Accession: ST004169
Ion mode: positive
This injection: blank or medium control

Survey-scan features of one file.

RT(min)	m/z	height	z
0.10	215.094	1.6e4	-
0.10	151.061	1.4e4	-
0.14	204.011	1.1e4	-
0.17	385.090	5.2e4	-
0.20	142.117	1.8e4	-
0.20	339.345	1.3e4	-
0.20	170.997	1.1e4	-
0.23	194.154	3.7e4	-
0.23	170.056	1.1e4	-
0.23	193.143	1.1e4	-
0.23	147.055	9.5e3	-
0.23	171.120	8.3e3	-
0.23	155.154	7.3e3	-
0.27	229.146	2.1e4	-
0.27	181.097	2.0e4	-
0.27	150.091	2.0e4	-
0.27	242.284	1.0e4	-
0.30	182.092	1.2e4	-
0.30	169.072	1.1e4	-
0.34	173.067	1.2e4	-
0.34	208.108	9.4e3	-
0.38	212.105	2.3e4	-
0.38	210.016	1.3e4	-
0.38	200.013	1.0e4	-
0.38	91.055	9.8e3	-
0.38	221.165	9.1e3	-
0.41	162.076	1.0e4	-
0.41	330.203	8.0e3	-
0.47	160.133	1.0e4	-
0.47	198.185	1.0e4	-
0.47	215.008	9.3e3	-
0.47	139.075	8.9e3	-
0.47	179.118	7.7e3	-
0.50	257.267	1.3e4	-
0.50	240.144	1.1e4	-
0.54	132.066	1.1e4	-
0.57	144.138	1.3e4	-
0.57	170.092	1.3e4	-
0.57	84.045	1.0e4	-
0.57	158.190	1.0e4	-
0.57	150.077	9.6e3	-
0.57	132.081	8.5e3	-
0.60	231.143	1.6e4	-
0.60	208.133	1.0e4	-
0.60	196.001	1.0e4	-
0.60	182.118	9.5e3	-
0.60	131.090	9.1e3	-
0.64	251.154	1.2e4	-
0.64	163.123	1.2e4	-
0.64	255.206	1.2e4	-
0.64	180.138	9.3e3	-
0.67	125.035	1.2e4	-
0.70	445.165	1.1e4	-
0.70	83.122	9.5e3	-
0.70	179.064	9.3e3	-
0.74	84.081	9.3e4	-
0.74	167.081	3.0e4	-
0.74	371.029	1.4e4	-
0.74	150.128	1.3e4	-
0.74	197.165	1.3e4	-
0.74	159.076	1.3e4	-
0.74	166.123	8.2e3	-
0.77	170.092	1.2e4	-
0.77	96.058	9.6e3	-
0.81	338.341	4.8e4	-
0.81	209.165	1.1e4	-
0.81	266.232	1.0e4	-
0.81	144.081	1.0e4	-
0.81	204.011	9.6e3	-
0.84	242.222	2.7e4	-
0.84	83.063	2.4e4	-
0.84	228.123	2.3e4	-
0.84	610.183	9.2e3	-
0.84	197.092	8.8e3	-
0.87	185.013	1.1e4	-
0.87	190.107	1.0e4	-
0.87	231.062	9.9e3	-
0.87	155.154	9.0e3	-
0.87	140.034	8.5e3	-
0.90	151.061	1.4e4	-
0.90	126.078	1.3e4	-
0.90	198.008	1.2e4	-
0.90	170.081	9.8e3	-
0.94	140.082	5.1e4	-
0.94	252.575	2.3e4	-
0.94	681.484	2.2e4	-
0.94	168.077	1.7e4	-
0.94	140.045	1.7e4	-
0.94	166.980	1.7e4	-
0.94	166.107	1.4e4	-
0.94	202.144	1.4e4	-
0.94	168.138	1.3e4	-
0.94	155.048	1.3e4	-
0.94	244.133	1.3e4	-
0.94	153.091	1.3e4	-
0.94	89.060	1.2e4	-
0.94	209.128	1.2e4	-
0.94	144.138	1.1e4	-
0.94	135.055	1.1e4	-
0.94	168.066	1.0e4	-
0.97	199.108	2.2e4	-
0.97	142.061	2.1e4	-
0.97	476.306	2.0e4	-
0.97	114.055	1.3e4	-
0.97	278.247	1.2e4	-
0.97	226.107	1.1e4	-
0.97	297.159	9.8e3	-
1.00	183.194	2.3e4	-
1.00	159.157	1.2e4	-
1.00	225.123	9.8e3	-
1.00	270.242	8.1e3	-
1.03	203.183	2.0e4	-
1.03	98.072	1.8e4	-
1.03	156.040	1.5e4	-
1.03	255.206	1.2e4	-
1.03	144.066	1.0e4	-
1.03	242.284	9.7e3	-
1.03	520.332	9.7e3	-
1.03	288.193	8.3e3	-
1.03	161.092	7.4e3	-
1.07	164.107	1.7e4	-
1.07	211.108	1.3e4	-
1.07	179.118	1.1e4	-
1.07	170.056	1.0e4	-
1.07	144.077	9.8e3	-
1.07	235.180	9.4e3	-
1.10	228.071	1.3e4	-
1.10	163.087	1.0e4	-
1.14	143.154	2.9e4	-
1.14	185.627	1.9e4	-
1.14	173.165	1.9e4	-
1.14	118.083	1.8e4	-
1.14	235.080	1.4e4	-
1.14	133.101	1.1e4	-
1.14	179.056	1.0e4	-
1.14	199.169	7.3e3	-
1.17	113.035	9.5e3	-
1.20	212.086	2.7e4	-
1.20	170.997	1.3e4	-
1.20	182.092	1.2e4	-
1.20	160.133	1.2e4	-
1.20	173.081	1.1e4	-
1.20	297.261	9.3e3	-
1.20	210.016	9.3e3	-
1.20	89.054	8.5e3	-
1.20	92.071	8.2e3	-
1.24	82.049	6.5e4	-
1.24	118.082	1.9e4	-
1.24	227.211	1.3e4	-
1.24	158.190	1.3e4	-
1.24	116.082	1.2e4	-
1.24	182.081	1.1e4	-
1.24	380.173	9.8e3	-
1.24	216.159	8.3e3	-
1.27	237.196	3.3e4	-
1.27	83.059	1.9e4	-
1.27	119.085	1.4e4	-
1.27	210.149	9.9e3	-
1.27	127.073	9.4e3	-
1.30	197.165	1.5e4	-
1.30	119.084	1.2e4	-
1.30	135.055	1.1e4	-
1.30	172.129	1.0e4	-
1.30	330.203	9.6e3	-
1.30	96.058	9.1e3	-
1.33	244.133	1.4e4	-
1.33	262.143	1.2e4	-
1.33	224.185	9.5e3	-
1.33	208.934	7.3e3	-
1.36	140.071	1.6e4	-
1.36	139.075	1.4e4	-
1.36	283.175	1.3e4	-
1.36	287.099	1.1e4	-
1.36	91.055	1.0e4	-
1.36	152.100	8.1e3	-
1.36	230.248	8.0e3	-
1.40	279.073	1.2e4	-
1.40	403.101	1.1e4	-
1.40	249.123	9.0e3	-
1.43	708.510	1.3e4	-
1.43	289.177	8.2e3	-
1.47	191.154	9.5e3	-
1.47	221.165	9.0e3	-
1.50	212.084	2.4e4	-
1.50	168.138	1.4e4	-
1.50	173.067	1.1e4	-
1.50	190.097	1.0e4	-
1.50	167.093	9.2e3	-
1.53	185.165	7.1e4	-
1.53	196.133	1.8e4	-
1.53	445.164	1.3e4	-
1.57	231.124	1.6e4	-
1.60	654.331	4.8e4	-
1.60	780.190	3.6e4	-
1.63	355.069	1.0e5	1
1.63	190.071	8.5e4	-
1.63	445.120	7.9e4	1
1.63	322.077	6.8e4	-
1.63	281.048	6.2e4	-
1.63	406.138	6.1e4	-
1.63	264.090	5.7e4	-
1.63	632.152	5.4e4	-
1.63	706.170	3.9e4	-
1.63	80.050	3.8e4	-
1.63	299.061	3.7e4	-
1.63	633.152	3.6e4	-
1.63	781.190	3.2e4	-
1.63	298.081	3.2e4	-
1.63	537.148	3.0e4	-
1.63	519.138	2.4e4	-
1.66	400.305	1.3e5	-
1.66	752.514	1.2e5	1
1.66	796.540	7.0e4	-
1.66	558.134	6.7e4	-
1.66	248.059	5.9e4	-
1.66	484.115	5.2e4	-
1.66	224.062	4.6e4	-
1.66	399.250	4.0e4	-
1.66	225.060	3.7e4	-
1.66	626.215	3.6e4	-
1.66	840.566	3.4e4	-
1.66	560.132	2.8e4	-
1.66	373.080	2.7e4	-
1.66	250.038	2.7e4	-
1.66	482.136	2.4e4	-
1.66	225.043	1.9e4	-
1.66	357.049	1.9e4	-
1.66	393.286	1.9e4	-
1.69	324.201	1.0e5	-
1.69	536.165	8.6e4	1
1.69	280.175	8.5e4	-
1.69	362.217	7.0e4	-
1.69	378.212	6.3e4	-
1.69	356.279	5.8e4	-
1.69	199.072	3.5e4	-
1.69	352.233	3.4e4	-
1.69	310.185	3.1e4	-
1.69	119.085	3.0e4	-
1.69	382.243	3.0e4	-
1.69	279.159	2.9e4	-
1.73	101.060	1.2e5	-
1.73	294.191	1.1e5	-
1.73	324.238	8.7e4	-
1.73	250.165	7.8e4	-
1.73	288.180	6.3e4	-
1.73	322.186	6.2e4	-
1.73	205.143	6.1e4	-
1.73	195.138	5.0e4	-
1.73	318.191	5.0e4	-
1.73	282.191	5.0e4	-
1.73	137.096	4.3e4	-
1.73	255.159	4.2e4	-
1.73	306.191	4.2e4	-
1.73	230.175	4.2e4	-
1.73	141.091	3.9e4	-
1.73	99.044	3.7e4	-
1.73	111.081	3.6e4	-
1.73	123.117	3.0e4	-
1.73	340.233	3.0e4	-
1.73	302.196	3.0e4	-
1.73	236.149	2.8e4	-
1.73	346.222	2.8e4	-
1.73	209.154	2.7e4	-
1.73	239.164	2.7e4	-
1.73	376.233	2.5e4	-
1.73	420.258	2.4e4	-
1.73	384.295	2.4e4	-
1.73	165.091	2.2e4	-
1.73	304.175	2.2e4	-
1.73	700.233	2.1e4	-
1.76	309.227	1.2e5	-
1.76	228.196	1.2e5	-
1.76	238.165	1.1e5	-
1.76	235.154	1.0e5	-
1.76	266.196	1.0e5	-
1.76	221.138	9.3e4	-
1.76	326.253	8.2e4	-
1.76	252.180	7.6e4	-
1.76	255.206	6.1e4	-
1.76	118.065	4.8e4	-
1.76	121.101	4.4e4	-
1.76	211.133	4.2e4	-
1.76	181.122	4.2e4	-
1.76	260.149	3.7e4	-
1.76	274.164	3.7e4	-
1.76	334.185	3.3e4	-
1.76	185.117	3.2e4	-
1.76	113.060	3.1e4	-
1.76	227.128	3.1e4	-
1.76	244.154	3.0e4	-
1.76	290.196	3.0e4	-
1.76	109.065	3.0e4	-
1.76	213.148	2.7e4	-
1.76	380.228	2.4e4	-
1.76	216.159	2.4e4	-
1.76	193.122	2.3e4	-
1.76	364.232	2.1e4	-
1.76	197.117	1.9e4	-
1.76	202.144	1.8e4	-
1.76	276.180	1.8e4	-
1.76	272.149	1.7e4	-
1.80	207.159	1.3e5	-
1.80	249.169	1.2e5	-
1.80	224.185	6.9e4	-
1.80	192.138	6.9e4	-
1.80	268.211	6.4e4	-
1.80	117.091	5.0e4	-
1.80	97.065	4.6e4	-
1.80	153.091	4.3e4	-
1.80	125.096	3.5e4	-
1.80	246.170	3.3e4	-
1.80	171.102	3.2e4	-
1.80	183.138	2.8e4	-
1.80	139.112	2.7e4	-
1.80	225.148	2.6e4	-
1.80	151.112	2.3e4	-
1.83	103.076	9.3e4	-
1.83	115.076	7.9e4	-
1.83	169.086	7.7e4	-
1.83	139.075	4.7e4	-
1.83	180.159	3.8e4	-
1.83	180.102	3.7e4	-
1.83	336.201	3.4e4	-
1.83	262.164	3.1e4	-
1.83	227.164	2.5e4	-
1.83	320.206	2.5e4	-
1.86	610.183	8.7e4	1
1.86	191.128	7.2e4	-
1.86	290.160	4.1e4	-
1.86	432.280	3.7e4	-
1.86	476.306	2.8e4	-
1.86	240.143	2.2e4	-
1.90	244.190	1.3e5	-
1.90	210.170	1.2e5	-
1.90	226.180	1.1e5	-
1.90	344.227	9.4e4	-
1.90	388.253	6.8e4	-
1.90	183.102	5.1e4	-
1.90	196.118	4.0e4	-
1.90	150.091	2.7e4	-
1.90	279.093	1.4e4	-
1.90	211.108	1.2e4	-
1.93	300.201	1.2e5	-
1.93	156.138	8.8e4	-
1.93	167.118	5.4e4	-
1.93	283.175	4.6e4	-
1.93	127.075	3.3e4	-
1.93	196.995	2.8e4	-
1.93	142.123	2.6e4	-
1.93	145.097	2.4e4	-
1.93	230.247	2.4e4	-
1.93	274.273	1.6e4	-
1.93	193.170	1.6e4	-
1.96	230.140	8.0e4	-
1.96	167.107	7.2e4	-
1.96	125.060	4.9e4	-
1.96	187.144	4.2e4	-
1.96	239.139	3.3e4	-
1.96	174.149	3.2e4	-
1.96	143.107	3.1e4	-
1.96	133.086	3.0e4	-
1.96	174.112	2.8e4	-
1.96	313.175	2.6e4	-
1.96	129.139	2.4e4	-
1.96	200.128	2.2e4	-
1.96	185.128	2.1e4	-
1.96	112.062	1.9e4	-
1.96	215.102	1.7e4	-
1.96	184.133	1.5e4	-
2.00	212.149	1.3e5	-
2.00	140.107	1.1e5	-
2.00	186.112	6.4e4	-
2.00	228.123	4.3e4	-
2.00	160.097	4.3e4	-
2.00	225.134	4.1e4	-
2.00	118.082	3.9e4	-
2.00	206.140	3.8e4	-
2.00	210.087	1.9e4	-
2.00	231.124	1.9e4	-
2.00	194.129	1.8e4	-
2.00	153.077	1.7e4	-
2.00	270.154	1.7e4	-
2.00	182.092	1.6e4	-
2.00	89.060	1.5e4	-
2.03	194.118	8.2e4	-
2.03	213.123	8.0e4	1
2.03	152.070	6.9e4	-
2.03	185.627	5.5e4	-
2.03	133.134	4.8e4	-
2.03	187.108	4.3e4	-
2.03	156.102	4.0e4	-
2.03	340.164	3.5e4	-
2.03	198.112	2.4e4	-
2.03	214.143	2.0e4	-
2.03	227.175	1.7e4	-
2.03	245.113	1.5e4	-
2.03	116.082	1.4e4	-
2.03	166.064	1.3e4	-
2.03	448.210	1.1e4	-
2.06	99.056	1.2e5	-
